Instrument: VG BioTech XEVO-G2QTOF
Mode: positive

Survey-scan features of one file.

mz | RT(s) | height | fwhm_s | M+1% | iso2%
184.961 | 44 | 4.2e3 | 4 | 15 | -
638.886 | 44 | 3.1e3 | 3 | - | -
182.963 | 44 | 1.2e4 | 4 | - | -
112.007 | 44 | 1.0e4 | 4 | 4 | -
224.991 | 44 | 8.0e3 | 4 | - | -
156.015 | 44 | 3.6e3 | 4 | - | -
153.034 | 44 | 2.7e3 | 4 | - | -
270.947 | 44 | 2.4e3 | 3 | 26 | 16
200.974 | 44 | 2.9e4 | 4 | - | -
223.990 | 44 | 2.4e4 | 4 | - | -
151.036 | 44 | 1.6e4 | 4 | - | -
202.972 | 44 | 9.7e3 | 4 | - | -
201.975 | 44 | 8.5e3 | 4 | - | -
225.989 | 44 | 8.3e3 | 4 | 19 | -
639.887 | 44 | 3.2e3 | 2 | - | -
383.930 | 44 | 2.8e3 | 3 | - | -
110.009 | 45 | 6.2e4 | 4 | - | -
640.885 | 45 | 4.1e3 | 3 | - | -
130.018 | 45 | 4.1e3 | 4 | - | -
183.964 | 45 | 3.8e3 | 3 | - | -
128.020 | 45 | 2.4e4 | 4 | - | -
111.011 | 45 | 1.1e4 | 4 | - | -
152.037 | 45 | 3.3e3 | 4 | - | -
641.885 | 45 | 2.9e3 | 3 | - | -
132.999 | 45 | 6.9e3 | 4 | - | -
114.988 | 45 | 6.3e3 | 4 | - | -
86.994 | 45 | 5.4e3 | 4 | - | -
384.928 | 45 | 3.6e3 | 3 | 42 | 22
105.004 | 45 | 3.3e3 | 4 | - | -
129.021 | 45 | 4.3e3 | 4 | - | -
382.929 | 45 | 4.9e3 | 4 | - | -
268.949 | 45 | 4.6e3 | 4 | - | -
218.985 | 45 | 2.7e3 | 4 | - | -
518.808 | 47 | 2.6e3 | 1 | - | -
236.906 | 47 | 4.5e3 | 1 | 24 | -
320.867 | 47 | 2.0e4 | 1 | 17 | 38
404.828 | 47 | 2.6e3 | 1 | 20 | 27
488.789 | 48 | 4.2e3 | 1 | 18 | 60
544.731 | 49 | 1.1e4 | 2 | 6 | -
374.810 | 49 | 3.1e3 | 2 | - | -
